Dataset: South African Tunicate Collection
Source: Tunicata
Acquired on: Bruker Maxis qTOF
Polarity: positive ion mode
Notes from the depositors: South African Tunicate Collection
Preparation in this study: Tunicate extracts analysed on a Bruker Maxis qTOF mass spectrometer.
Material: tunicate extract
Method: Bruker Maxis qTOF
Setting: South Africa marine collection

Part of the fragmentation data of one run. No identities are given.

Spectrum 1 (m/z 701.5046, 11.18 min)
TOP, > 70 %: [701.504]
HIGH, 30–70 %: [459.320]
MID, 10–30 %: [256.134 / 274.142 / 302.140 / 320.150 / 528.324 / 589.381]
LOW, ≤ 10 %: [228.138 / 258.154 / 259.161 / 321.153 / 325.274 / 375.180 / 431.258 / 455.243 / 460.319 / 487.315 / 488.296 / 505.319 / 515.378 / 590.391 / 591.385 / 641.454 / 642.459 / 698.618 / 699.356 / 699.542]

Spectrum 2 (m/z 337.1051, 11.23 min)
TOP, > 70 %: [335.330 / 337.106]
MID, 10–30 %: [153.124]
LOW, ≤ 10 %: [182.171 / 209.190 / 321.304 / 335.076 / 335.167 / 335.222]

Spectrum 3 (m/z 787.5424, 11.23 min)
TOP, > 70 %: [787.543]
MID, 10–30 %: [184.072 / 337.100 / 675.422 / 705.543 / 727.526 / 728.514 / 729.525]
LOW, ≤ 10 %: [168.079 / 278.151 / 295.171 / 311.109 / 323.164 / 347.167 / 351.226 / 351.813 / 356.124 / 361.219 / 380.239 / 395.343 / 435.285 / 509.363 / 513.346 / 563.422 / 594.427 / 731.560 / 774.678 / 785.669]

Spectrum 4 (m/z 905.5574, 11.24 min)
TOP, > 70 %: [905.558]
HIGH, 30–70 %: [902.597 / 903.598]
MID, 10–30 %: [184.073 / 309.132 / 321.136 / 349.130 / 387.179 / 388.177 / 789.470 / 845.539 / 846.539 / 901.603]
LOW, ≤ 10 %: [259.131 / 293.172 / 303.124 / 350.135 / 360.176 / 369.146 / 434.887 / 462.247 / 730.455 / 785.513 / 786.490 / 790.467 / 843.569 / 847.549 / 903.921]

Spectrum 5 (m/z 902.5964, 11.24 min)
TOP, > 70 %: [902.595]
HIGH, 30–70 %: [899.596 / 900.590]
MID, 10–30 %: [331.120 / 349.126 / 367.139 / 730.456 / 733.412 / 839.582 / 842.574 / 845.535]
LOW, ≤ 10 %: [285.115 / 304.150 / 321.133 / 360.185 / 378.198 / 405.192 / 405.382 / 406.192 / 421.254 / 462.239 / 533.307 / 674.401 / 790.475 / 839.644 / 844.660 / 847.531 / 847.573]

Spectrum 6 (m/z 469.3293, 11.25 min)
TOP, > 70 %: [469.330]
MID, 10–30 %: [312.231 / 438.372]
LOW, ≤ 10 %: [171.079 / 313.228 / 397.342 / 398.235 / 411.377 / 413.380 / 414.398 / 431.411 / 439.378 / 466.333 / 466.403 / 467.315 / 467.371]

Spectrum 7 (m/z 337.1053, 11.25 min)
TOP, > 70 %: [337.107]
MID, 10–30 %: [321.320 / 335.334]
LOW, ≤ 10 %: [153.153 / 163.106 / 179.140 / 238.210 / 290.178 / 291.895 / 292.204 / 334.940 / 335.184 / 335.215 / 335.283]

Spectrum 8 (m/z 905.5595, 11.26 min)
TOP, > 70 %: [902.596 / 905.559]
HIGH, 30–70 %: [903.596]
MID, 10–30 %: [285.114 / 331.120 / 349.129 / 423.206 / 843.573 / 845.541 / 846.543 / 901.597]
LOW, ≤ 10 %: [245.122 / 267.120 / 303.129 / 313.109 / 314.173 / 321.134 / 350.137 / 360.185 / 367.138 / 406.189 / 579.327 / 730.458 / 734.422 / 785.515 / 790.466 / 842.569 / 847.552]

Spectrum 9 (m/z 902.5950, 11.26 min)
TOP, > 70 %: [902.596]
HIGH, 30–70 %: [842.563 / 899.596 / 900.592]
MID, 10–30 %: [303.122 / 313.112 / 349.129 / 405.191 / 423.204 / 733.481 / 843.576 / 845.531]
LOW, ≤ 10 %: [305.983 / 331.117 / 335.156 / 342.175 / 363.150 / 369.151 / 377.184 / 378.190 / 406.186 / 673.399 / 728.438 / 733.407 / 790.474 / 839.567 / 846.548 / 858.880]

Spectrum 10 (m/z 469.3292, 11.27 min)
TOP, > 70 %: [469.329]
MID, 10–30 %: [438.376 / 467.372]
LOW, ≤ 10 %: [131.098 / 203.154 / 230.158 / 249.239 / 312.236 / 329.180 / 382.312 / 410.381 / 411.389 / 414.389 / 431.407 / 432.393 / 436.423 / 438.430 / 439.375 / 466.374]

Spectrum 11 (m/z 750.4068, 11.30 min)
TOP, > 70 %: [709.381]
HIGH, 30–70 %: [710.384 / 711.383]
MID, 10–30 %: [712.382]
LOW, ≤ 10 %: [184.074 / 693.349 / 694.364 / 695.346 / 713.389 / 747.495 / 748.507]

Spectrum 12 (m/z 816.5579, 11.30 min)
TOP, > 70 %: [816.561]
HIGH, 30–70 %: [305.103 / 323.115 / 813.561 / 814.556]
MID, 10–30 %: [184.075 / 237.111 / 249.114 / 259.100 / 263.095 / 272.166 / 277.106 / 283.118 / 287.092 / 290.177 / 306.112 / 379.175 / 409.260 / 445.263 / 647.377 / 648.369 / 707.374 / 755.534 / 756.544 / 757.538 / 758.530 / 759.509 / 760.493]

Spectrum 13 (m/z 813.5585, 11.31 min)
TOP, > 70 %: [813.558]
MID, 10–30 %: [107.090 / 184.074 / 259.096 / 287.097 / 305.100 / 323.112 / 365.141 / 453.247 / 592.296 / 700.459 / 701.436 / 702.430 / 737.506 / 753.530 / 754.533 / 755.535 / 756.534 / 757.542 / 759.515 / 811.597]
LOW, ≤ 10 %: [380.175 / 441.273 / 518.259 / 622.413 / 641.400 / 704.464 / 809.552]

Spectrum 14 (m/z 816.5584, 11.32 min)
TOP, > 70 %: [816.561]
HIGH, 30–70 %: [323.113 / 814.561]
MID, 10–30 %: [184.074 / 231.106 / 283.119 / 305.104 / 644.418 / 647.382 / 756.538 / 759.506 / 813.562]
LOW, ≤ 10 %: [224.097 / 261.112 / 277.111 / 281.104 / 287.090 / 306.105 / 324.115 / 379.173 / 380.179 / 648.376 / 703.443 / 705.434 / 753.537 / 754.552 / 760.513 / 761.520]

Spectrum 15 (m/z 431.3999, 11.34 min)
TOP, > 70 %: [431.401]
HIGH, 30–70 %: [413.391]
MID, 10–30 %: [275.251 / 414.395]
LOW, ≤ 10 %: [107.060 / 135.093 / 160.099 / 163.127 / 234.206 / 246.217 / 247.221 / 248.223 / 249.233 / 260.227 / 261.232 / 262.241 / 273.234 / 276.254 / 287.248 / 289.263 / 291.248 / 329.301 / 343.304 / 386.363 / 415.395 / 428.445 / 429.314 / 429.385]

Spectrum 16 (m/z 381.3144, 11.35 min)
TOP, > 70 %: [381.318]
MID, 10–30 %: [170.113 / 214.134 / 268.180]
LOW, ≤ 10 %: [145.108 / 154.127 / 155.091 / 157.103 / 162.106 / 169.109 / 173.109 / 183.118 / 184.125 / 186.138 / 195.119 / 196.120 / 197.134 / 209.138 / 210.138 / 211.151 / 227.147 / 241.160 / 242.168 / 253.162 / 265.094 / 297.207 / 304.332 / 340.096]

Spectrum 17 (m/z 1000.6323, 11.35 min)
TOP, > 70 %: [1000.638]
MID, 10–30 %: [353.207 / 426.203 / 444.196 / 940.612 / 941.639 / 967.648]
LOW, ≤ 10 %: [316.172 / 327.884 / 329.149 / 340.187 / 380.191 / 398.199 / 399.269 / 404.203 / 427.196 / 462.218 / 464.228 / 500.268 / 574.334 / 820.558 / 824.512 / 828.532 / 888.588 / 919.639 / 942.624 / 996.657 / 998.676]

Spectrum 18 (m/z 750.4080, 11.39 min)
TOP, > 70 %: [709.382]
HIGH, 30–70 %: [710.384 / 711.381]
MID, 10–30 %: [712.382]
LOW, ≤ 10 %: [693.348 / 713.386]

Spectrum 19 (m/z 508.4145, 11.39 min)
TOP, > 70 %: [408.326 / 476.388]
HIGH, 30–70 %: [409.328 / 477.392 / 508.415]
MID, 10–30 %: [266.154 / 407.314]
LOW, ≤ 10 %: [66.064 / 145.103 / 188.145 / 253.186 / 254.152 / 264.233 / 268.175 / 278.243 / 285.110 / 292.209 / 293.217 / 304.262 / 336.232 / 378.310 / 380.326 / 397.229 / 406.309 / 410.332 / 448.394 / 478.395 / 489.813]

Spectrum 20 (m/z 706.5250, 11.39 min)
TOP, > 70 %: [706.522]
MID, 10–30 %: [135.115 / 184.072 / 244.132 / 260.130 / 262.148 / 288.131 / 306.136 / 325.156 / 352.138 / 366.386 / 370.151 / 372.261 / 436.274 / 438.292 / 482.272 / 594.404 / 595.405 / 703.521 / 704.517]
LOW, ≤ 10 %: [309.155 / 392.275 / 418.258 / 437.267 / 550.396 / 596.414 / 692.291 / 702.504]

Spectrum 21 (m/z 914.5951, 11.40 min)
TOP, > 70 %: [914.594]
MID, 10–30 %: [400.178 / 418.185 / 854.566]
LOW, ≤ 10 %: [181.168 / 299.193 / 314.177 / 326.174 / 332.189 / 344.186 / 354.166 / 372.181 / 378.202 / 382.160 / 383.159 / 403.206 / 410.233 / 419.190 / 474.238 / 475.244 / 606.393 / 742.447 / 794.539 / 855.586 / 856.589 / 857.600 / 910.657 / 912.641]

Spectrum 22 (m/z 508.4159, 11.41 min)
TOP, > 70 %: [408.328 / 476.389]
HIGH, 30–70 %: [409.330 / 477.391 / 508.415]
MID, 10–30 %: [254.153 / 266.155 / 406.311]
LOW, ≤ 10 %: [157.102 / 250.161 / 253.147 / 264.236 / 267.158 / 269.174 / 285.110 / 302.246 / 336.230 / 338.246 / 378.316 / 380.332 / 394.314 / 397.236 / 398.238 / 410.336 / 438.344 / 448.395 / 467.789 / 478.393]

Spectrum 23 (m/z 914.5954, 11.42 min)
TOP, > 70 %: [914.598]
MID, 10–30 %: [418.186 / 854.576]
LOW, ≤ 10 %: [266.141 / 305.975 / 308.162 / 326.178 / 332.186 / 333.186 / 354.171 / 360.182 / 361.184 / 372.185 / 378.188 / 382.159 / 390.186 / 400.176 / 400.250 / 401.183 / 419.191 / 474.250 / 742.446 / 794.550 / 855.578 / 856.595 / 910.236 / 911.626 / 912.616]

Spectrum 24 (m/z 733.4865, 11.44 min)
TOP, > 70 %: [733.487]
MID, 10–30 %: [279.088 / 673.467]
LOW, ≤ 10 %: [187.076 / 189.091 / 207.103 / 217.086 / 233.081 / 235.098 / 236.099 / 251.093 / 261.077 / 280.091 / 297.098 / 298.100 / 353.160 / 449.216 / 505.279 / 561.338 / 562.344 / 617.403 / 618.400 / 621.362 / 622.364 / 674.467 / 675.471 / 730.521 / 731.527]

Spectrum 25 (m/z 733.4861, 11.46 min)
TOP, > 70 %: [733.486]
MID, 10–30 %: [279.088 / 673.461 / 730.521]
LOW, ≤ 10 %: [187.076 / 189.091 / 193.084 / 205.087 / 207.101 / 217.086 / 233.081 / 235.097 / 239.092 / 251.092 / 261.077 / 280.089 / 297.098 / 353.162 / 449.216 / 505.277 / 561.340 / 562.338 / 617.398 / 618.400 / 621.361 / 622.363 / 674.465 / 731.525]

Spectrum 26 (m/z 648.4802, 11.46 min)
TOP, > 70 %: [648.478]
MID, 10–30 %: [147.118 / 190.123 / 245.117 / 286.145 / 291.113 / 304.151 / 322.167 / 347.177 / 378.227 / 441.290]
LOW, ≤ 10 %: [189.164 / 191.128 / 226.122 / 246.123 / 258.145 / 276.161 / 279.088 / 292.118 / 329.161 / 332.223 / 350.157 / 360.217 / 406.225 / 434.287 / 462.297 / 518.343 / 591.395]

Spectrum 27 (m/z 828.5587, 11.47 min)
TOP, > 70 %: [828.557]
MID, 10–30 %: [328.156 / 656.410 / 717.431 / 718.443 / 768.544 / 769.543 / 770.550]
LOW, ≤ 10 %: [260.129 / 285.165 / 302.172 / 306.169 / 310.296 / 322.218 / 329.155 / 332.149 / 334.164 / 346.165 / 374.156 / 392.174 / 478.354 / 573.346 / 657.419 / 658.422 / 716.425 / 771.542 / 825.587 / 826.573]

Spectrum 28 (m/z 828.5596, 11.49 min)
TOP, > 70 %: [828.556]
MID, 10–30 %: [334.166 / 374.160 / 768.531 / 769.537 / 770.555]
LOW, ≤ 10 %: [249.113 / 282.149 / 288.159 / 300.158 / 304.153 / 306.168 / 310.143 / 313.178 / 328.152 / 337.123 / 346.165 / 356.145 / 656.419 / 658.428 / 659.432 / 712.468 / 716.429 / 718.449 / 719.452 / 771.562 / 773.505 / 825.555]

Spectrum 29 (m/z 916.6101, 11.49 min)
TOP, > 70 %: [916.609]
HIGH, 30–70 %: [914.594]
LOW, ≤ 10 %: [286.177 / 303.123 / 314.174 / 321.132 / 332.186 / 342.165 / 354.172 / 358.165 / 360.183 / 361.188 / 363.148 / 372.185 / 373.184 / 378.191 / 418.184 / 419.194 / 742.437 / 744.468 / 796.571 / 854.573 / 855.582 / 856.592 / 857.597 / 859.544 / 912.641 / 913.642]

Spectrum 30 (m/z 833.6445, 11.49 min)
TOP, > 70 %: [830.575]
HIGH, 30–70 %: [831.579]
MID, 10–30 %: [277.108 / 295.118 / 334.165 / 770.557 / 771.556 / 829.562 / 833.645]
LOW, ≤ 10 %: [184.074 / 231.100 / 249.113 / 259.095 / 278.108 / 288.157 / 306.169 / 307.173 / 309.283 / 335.166 / 352.169 / 375.164 / 391.214 / 546.302 / 553.381 / 658.437 / 659.433 / 718.449 / 769.530]
